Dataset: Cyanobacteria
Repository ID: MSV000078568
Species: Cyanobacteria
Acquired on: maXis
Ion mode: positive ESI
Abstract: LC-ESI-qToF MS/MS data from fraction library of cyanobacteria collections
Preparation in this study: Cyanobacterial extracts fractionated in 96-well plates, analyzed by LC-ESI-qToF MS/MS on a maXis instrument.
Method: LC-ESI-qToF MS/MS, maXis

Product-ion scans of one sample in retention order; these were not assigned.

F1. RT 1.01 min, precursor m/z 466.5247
strong (>30%): 129.9939 144.9865 158.9650 173.1361 213.0409 217.0450 226.9543 227.9548 270.3199 287.9066 329.2477 352.8123 362.9311 375.6731 375.7849 385.1714 393.0228 399.3251 401.1766 404.7922 426.1319 430.9067 442.1504 447.4302 447.8050 449.8161 451.9248 458.2720 463.2853 463.3988 463.7502 463.7859 464.3686 464.7826

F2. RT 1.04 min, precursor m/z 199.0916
strong (>30%): 199.0953
medium (5-30%): 117.0738 128.9516 132.0329 135.1138 136.1186 155.9684 158.9598 159.9706 161.0954 162.0919 167.1091 174.9724 179.1091 180.1105 196.9511 197.1158
weak (<5%): 91.0548 100.0121 105.0669 108.0841 129.0496 138.9485 141.9545 154.1593 163.0766 164.9448 166.9959 168.9278 176.9913 178.9387 180.0333 180.9504 180.9905 181.9852 195.7959

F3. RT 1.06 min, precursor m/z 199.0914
strong (>30%): 179.1069 197.1163 199.0948
medium (5-30%): 72.9451 107.0845 109.1044 117.9431 133.1023 135.0825 135.1161 135.9492 137.1234 137.9636 138.9730 144.0893 153.0517 155.1095 157.0638 158.0030 158.9660 162.0563 162.0969 162.9519 166.0455 167.9487 174.9768 176.9649 178.9440 179.9450 180.1124
weak (<5%): 124.9342 127.0856 128.9489 132.9422 136.1231 184.9557

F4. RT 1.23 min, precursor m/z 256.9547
strong (>30%): 178.9463 196.9578
medium (5-30%): 103.0742 128.0701 130.9669 132.9582 134.9576 135.9579 136.9519 155.0524 162.9772 165.1108 167.1475 176.9357 176.9529 179.9614 180.9438 181.0894 181.9393 184.0609 186.1593 186.9422 189.1665 197.1151 197.9738 198.9594 205.0620 207.1770 212.9306 213.1165 213.9170 215.0004 215.9265 219.1017 237.1739 254.9488

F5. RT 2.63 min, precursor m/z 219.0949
strong (>30%): 134.9546 134.9760 162.9718 178.0544 217.1022
medium (5-30%): 101.9398 115.9758 118.0035 125.0965 130.0098 134.1058 135.0801 137.8864 138.9940 140.0071 141.0948 141.9566 143.9936 152.9654 155.1069 162.9086 165.9044 174.0906 177.1659 178.9439 179.9520 180.9849 182.9850 186.0751 197.9710 198.9523 198.9888 201.0971 205.0473 207.1419 217.0245

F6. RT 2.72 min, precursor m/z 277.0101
strong (>30%): 197.1181 275.0189
medium (5-30%): 179.1057 195.0915 196.0987 219.0986 259.9940 261.9930

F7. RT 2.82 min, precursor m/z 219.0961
strong (>30%): 121.1000 134.9520 217.1069

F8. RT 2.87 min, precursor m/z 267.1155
strong (>30%): 99.0570 148.0460 167.0422 182.0872 193.0853 195.1052 205.1242 209.0817 226.1369 235.1311 249.1430 265.1005 265.1418 265.1904
medium (5-30%): 123.1190 125.0945 130.0780 130.9898 132.9928 135.0826 145.1064 147.1152 149.1353 155.1443 181.0547 189.1201 191.0711 204.9624 205.0764 207.1106 221.1139 225.0936 233.0544 247.1302 248.1356 250.0988

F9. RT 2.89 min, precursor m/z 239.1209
strong (>30%): 237.1100 237.1491
medium (5-30%): 107.0890 109.0700 121.1022 151.0735 151.1130 152.1493 153.0885 155.0747 155.1128 155.9732 158.0930 159.1163 160.1214 161.1002 162.9730 163.0735 165.0698 173.1309 177.0876 177.1304 179.0961 180.9873 181.0822 184.0500 184.9367 194.9833 195.0417 195.1070 197.0257 197.1186 198.0578 205.0852 208.0997 236.0045

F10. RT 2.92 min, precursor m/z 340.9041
strong (>30%): 338.9121
medium (5-30%): 181.0791 259.9952 261.9914 263.1287 339.1357
weak (<5%): 220.9619 221.1267 291.9832 321.1398 339.1814

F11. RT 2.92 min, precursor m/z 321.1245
strong (>30%): 109.0980 196.0979 228.0888 261.1116 305.1746 319.1504
medium (5-30%): 107.0930 127.1078 135.0407 137.0603 137.1208 139.0408 161.0973 177.0916 189.0240 189.0842 189.1198 195.1228 201.1252 209.0365 216.9745 237.0940 242.9925 243.1008 247.1298 248.0944 248.1477 260.1269 261.1478 275.1082 278.1535 285.2146 301.2151 302.1775 319.0222 319.1847

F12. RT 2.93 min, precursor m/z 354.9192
strong (>30%): 337.9104 339.9038 352.9291 353.1613
medium (5-30%): 109.1024 145.1014 151.0074 152.0486 153.0964 169.0775 169.8184 172.0692 177.0969 194.1175 210.1285 215.1111 249.1100 250.1015 252.1389 256.0536 257.1248 260.0787 275.0017 281.1588 309.1289 311.1620 313.0818 315.0544 322.1794 333.0642 335.1313 341.8996 352.1425 353.1151 353.1877 353.2300

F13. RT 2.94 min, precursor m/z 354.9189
strong (>30%): 341.9008 352.9287
medium (5-30%): 61.0674 75.8997 109.0680 112.0762 148.0773 153.1279 163.0737 165.1261 176.0154 178.1606 211.0622 216.0580 226.1575 243.1167 246.0955 255.1468 255.1556 269.1008 273.0040 273.0952 275.0060 276.0094 279.0473 279.1856 286.0960 299.0836 303.2372 316.1956 317.1128 332.0781 337.9041 339.9038 340.9099 353.1703

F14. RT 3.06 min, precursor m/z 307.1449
strong (>30%): 109.0295 151.0752 159.1131 175.1116 205.1058 245.1538 247.1296 263.1610 289.1691 305.1356 305.1721
medium (5-30%): 109.0981 110.1024 121.0321 123.0802 123.1166 125.0987 129.0494 135.1194 136.0889 137.0587 147.0788 153.0909 155.0945 160.0785 181.0518 190.1394 201.0914 209.1172 216.0551 227.1313 231.1319 247.0893 253.1639 268.1288 279.0539

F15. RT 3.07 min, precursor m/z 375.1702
strong (>30%): 113.0242 176.0814 283.1112 303.6705 323.1305 351.1525 360.2232 363.0248 373.0900 373.1636 373.1989
medium (5-30%): 109.1002 138.0711 151.0784 153.1303 161.0602 175.1487 179.1090 181.1054 188.9858 195.0333 197.1362 211.0673 211.1135 215.1025 219.0787 259.1329 267.1032 269.1008 288.1565 307.1590 315.1418 346.2136 354.2322 355.6608 359.2051

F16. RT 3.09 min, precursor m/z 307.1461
strong (>30%): 173.0973 263.1610 289.1781 305.1412 305.1680
medium (5-30%): 109.0998 116.0614 139.0502 143.0850 145.0992 153.0883 154.0922 161.0442 164.0433 165.0901 175.0528 183.1151 185.1422 189.1311 191.1036 205.1169 206.1604 213.1261 226.1154 231.1341 244.1043 244.1354 245.1518 247.1282 251.0654 254.1082 275.1153 276.1258 283.0942 291.1174 291.1945

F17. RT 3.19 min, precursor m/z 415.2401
strong (>30%): 415.2462
medium (5-30%): 107.0827 109.1000 121.1006 123.0458 135.0799 149.0988 153.0883 156.8840 157.1009 159.1129 163.1142 167.0854 171.0967 189.0914 191.1091 195.1164 195.1387 197.0617 213.1655 215.1080 229.1179 271.1611 275.1312 279.1582 290.1731 314.9684 321.0085 330.0860 352.2867 355.1369 363.2595 383.2360 398.2276 413.1977 413.3369

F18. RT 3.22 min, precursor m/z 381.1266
strong (>30%): 305.1356
medium (5-30%): 107.9638 121.0801 133.0612 137.0625 137.8698 146.0738 147.1485 163.1110 176.0732 185.0965 189.0922 201.0205 210.1081 217.1267 225.1332 245.0815 265.1581 273.8419 291.1910 295.1540 306.1386 306.1931 316.1420 379.1722
weak (<5%): 117.0798 138.0685 145.1060 171.1137 193.0951 201.0803 223.1293 246.1326 267.0898 286.1764 304.3155

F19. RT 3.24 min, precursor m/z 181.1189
strong (>30%): 181.1222
medium (5-30%): 97.9707 101.0025 102.0058 105.0697 111.0417 112.9605 119.0845 121.1007 124.9582 126.0574 127.9504 133.0588 133.1001 135.1185 137.1276 138.0590 139.1133 140.0727 141.9575 145.0984 151.0755 153.1201 158.9746 159.9742 162.9703 163.0428 163.1115 164.1246 179.1177

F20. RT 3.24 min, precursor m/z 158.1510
strong (>30%): 158.1532
medium (5-30%): 102.0919 116.0033 125.0027 137.0576 137.0763 145.9438
weak (<5%): 75.9151 92.0599 116.1072 116.9678 126.0708 130.1252 132.9670 146.0822

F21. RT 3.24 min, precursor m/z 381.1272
strong (>30%): 305.1353
medium (5-30%): 139.0804 145.1006 163.1140 245.1116 301.1757 306.1378 379.1651 381.1306
weak (<5%): 109.0978 121.1029 133.1208 135.0497 151.0780 163.0403 164.1170 231.0980 255.1780 267.0602 276.2047 321.0973 321.6538 341.1714 352.1704

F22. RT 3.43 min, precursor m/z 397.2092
strong (>30%): 109.1001 119.0864 135.1217 157.1010 161.0999 173.1333 194.7998 197.0842 204.1053 213.1279 215.1432 224.1149 231.0622 232.0434 233.0358 245.1939 248.1383 267.2169 274.2177 286.1463 287.2314 299.0925 301.0818 306.1795 313.1734 315.1638 317.2154 320.0966 323.1447 325.1261 339.0997 353.1092 375.1407 381.6600 387.1383 395.2039

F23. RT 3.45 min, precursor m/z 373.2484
strong (>30%): 97.0683 115.0765 129.0905 144.0939 147.0811 147.0986 149.0537 154.9457 159.0838 177.0572 185.0990 187.1461 220.2112 221.1454 221.2253 227.1402 229.1060 267.1375 271.1712 285.1473 291.0622 297.1442 310.2079 311.1480 321.1229 325.2158 333.0324 333.6501 347.3178 349.1524 353.1054 353.2102 359.2162 362.7062 371.0965 371.1812

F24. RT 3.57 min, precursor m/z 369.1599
strong (>30%): 99.0808 134.0992 152.0690 153.0934 156.1049 159.1156 165.0584 183.1196 203.0775 210.1459 219.0942 257.1153 273.1870 291.2081 310.1555 341.6701 367.1078 367.2327
medium (5-30%): 98.0335 105.0679 120.0903 139.0386 154.9409 185.0963 188.1413 219.1759 222.1381 241.1193 307.1869 309.1451 325.1442 325.2044 349.2148 350.2611 355.1880 367.1490

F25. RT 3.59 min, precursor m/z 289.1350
strong (>30%): 107.0890 129.0902 134.9992 140.1025 142.1251 144.0988 146.0717 160.1315 171.9571 172.1164 185.0098 187.1176 202.8933 203.1428 205.1219 211.1194 217.1829 227.1014 230.9566 231.1048 231.1381 245.1506 246.0082 249.1836 256.1463 259.0786 263.1561 266.1090 270.2808 273.2151 287.0833 287.1069 287.1851 287.2216 287.3205 287.3498

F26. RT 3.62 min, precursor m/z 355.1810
strong (>30%): 95.0495 131.0830 137.0952 150.0600 158.0329 161.0987 165.1285 170.9329 179.1075 181.8909 186.0995 193.0953 202.7712 209.1604 221.1573 256.1475 258.9022 263.1077 266.1445 275.0555 277.1620 283.0676 283.1505 284.1066 288.9202 292.0104 293.1636 295.1678 306.0368 308.2237 309.2553 319.2285 331.3712 340.2405 352.9265 353.2378

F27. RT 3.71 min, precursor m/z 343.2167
strong (>30%): 105.0741 108.0592 137.0605 141.9022 145.0657 154.0875 162.9748 183.0983 183.9611 189.1638 193.1454 217.0833 240.2397 259.0307 263.0242 263.1593 263.8575 271.0930 274.1028 283.2823 286.3118 291.2019 293.1069 293.1307 294.1880 295.1856 302.1191 307.1698 307.2326 313.7059 325.2055 327.2203 340.3511 341.1185 341.2077 341.2622

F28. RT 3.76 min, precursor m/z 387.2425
strong (>30%): 327.2279
medium (5-30%): 145.1039 149.1008 157.0986 158.0154 159.1231 171.1229 173.1308 181.0840 185.1343 187.1463 189.1336 206.1206 251.1130 260.1656 263.0885 268.2592 270.1996 299.0617 301.1397 305.8594 322.1653 328.1909 328.2300 331.1467 345.2396 355.1505 355.2706 357.0358 367.3415 370.0585 371.2276 384.2275 385.1350 385.2392 385.2966

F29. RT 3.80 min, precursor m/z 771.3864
strong (>30%): 437.1927 438.1970
medium (5-30%): 355.1879 356.1902 439.1505 439.2015 711.0239
weak (<5%): 295.1580 337.2298 371.1045 395.1919 415.8784 636.3027

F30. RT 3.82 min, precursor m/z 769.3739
strong (>30%): 437.1915 438.1954
medium (5-30%): 175.1215 355.1886 356.1963 436.2068 436.8721 437.8418 751.3818
weak (<5%): 167.1011 207.1362 294.1570 316.1708 332.9455 437.2673 438.0584 439.2103 457.0926 469.1099 473.2787 531.1363 585.1921 677.0773 714.3231 765.4564

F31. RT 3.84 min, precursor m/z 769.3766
strong (>30%): 437.1939
medium (5-30%): 355.1896 438.1979 439.2020
weak (<5%): 356.1924

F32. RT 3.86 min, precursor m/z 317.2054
strong (>30%): 253.1955 281.1917 299.1997 315.2269
medium (5-30%): 107.0839 120.0991 122.0745 123.0836 127.0750 137.0962 149.0988 152.1132 157.1035 168.0726 169.1036 173.1336 185.1376 203.1519 213.1660 215.1465 223.1348 234.1129 239.1335 239.1797 253.0819 254.1595 255.1767 257.1858 258.3041 269.1892 271.2056 279.0771 287.2555 289.2219 297.1876 315.1108

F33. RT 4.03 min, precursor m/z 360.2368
strong (>30%): 124.0857 125.0675 133.0867 135.0800 142.0633 143.0851 147.1197 149.0937 156.1421 167.1062 171.1145 176.1104 185.1125 195.0895 200.1076 224.1179 226.0856 235.8943 236.9378 239.1270 243.1384 258.9406 283.1078 284.1602 298.1880 300.0812 303.1608 312.1318 313.1734 318.0135 326.2072 338.1549 342.3288 344.2942 357.2055 358.2105

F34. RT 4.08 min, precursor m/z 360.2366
strong (>30%): 135.0869 141.0521 181.0222 198.8903 226.1693 237.1490 264.1512 274.2209 298.1810 317.2111 319.1536 326.2393 329.1322 342.2181 356.8211 358.2068

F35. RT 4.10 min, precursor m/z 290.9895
strong (>30%): 288.9964
medium (5-30%): 140.1075 141.1209 160.1335 168.0664 182.0809 192.0705 218.1122 220.9343 246.9851 248.9854 270.9832 272.9870 273.2111 280.9189 289.1293 289.1797 289.2130
weak (<5%): 119.0914 133.1074 145.0056 148.0531 161.1368 164.1175 179.0703 189.0816 200.0514 219.1347 224.0654 225.0456 231.1048 248.1009 256.0793 272.9243 273.9922

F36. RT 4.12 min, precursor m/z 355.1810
strong (>30%): 103.0804 111.0400 112.0447 147.1224 165.0572 168.9199 169.1011 179.0172 199.1153 205.1020 207.0677 212.0749 227.1285 239.1221 255.0233 255.1313 261.1844 277.1605 279.1739 282.0744 288.9254 294.1566 295.1612 296.1766 312.1721 315.0927 318.2092 326.1573 335.2940 337.1708 338.1773 339.4118 341.2181 353.2137 353.2631 353.2931

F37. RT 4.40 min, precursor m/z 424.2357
strong (>30%): 131.0898 154.1195 161.1024 173.0548 173.1543 183.0307 191.1313 210.8995 220.9265 236.9531 251.1792 267.2137 275.0588 289.9226 289.9531 291.1676 291.9798 299.2028 302.0876 303.1713 306.0020 323.2950 330.8968 339.9982 348.1566 351.1561 360.2997 362.2137 366.7542 368.1619 378.8581 379.9474 382.9442 387.2011 405.2085 406.3069

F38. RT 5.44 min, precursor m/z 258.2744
strong (>30%): 258.2782
medium (5-30%): 95.0871 105.0739 107.0950 109.1021 110.0667 123.1142 125.1320 133.1049 136.1298 137.0910 143.1493 151.1109 161.1367 165.1668 171.1384 182.0948 189.1648 190.1704 198.1308 199.0755 200.0483 207.1710 219.0969 219.9482 236.9376 256.2628 256.3052
weak (<5%): 64.9740 117.0907 134.9597 141.0873 163.1504 179.1100 215.0902 220.1372

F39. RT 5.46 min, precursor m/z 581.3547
strong (>30%): 171.0573 219.0956 226.9566 239.1602 243.1324 251.2194 269.0803 273.1272 278.1859 314.9430 323.1902 349.1329 378.9073 402.8072 407.7512 413.2592 453.8800 459.5537 459.8823 464.6533 472.2083 472.2819 483.1082 487.1015 490.3793 497.7846 498.8508 501.7978 525.2525 551.0914 562.4131 565.3810 569.8143 576.2123 577.7808 579.3793

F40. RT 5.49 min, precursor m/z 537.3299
strong (>30%): 111.0397 127.0471 128.1037 149.0935 153.0907 154.0946 165.0951 179.1046 193.0840 197.1147 213.1045 216.0372 236.1203 257.0990 278.8940 279.1865 299.1714 303.1432 313.1837 335.1456 335.2185 338.1216 339.2020 353.2099 354.8613 385.2490 401.9975 412.1725 445.3104 455.2854 463.5052 472.9015 506.3474 513.6509 535.3009 535.3932
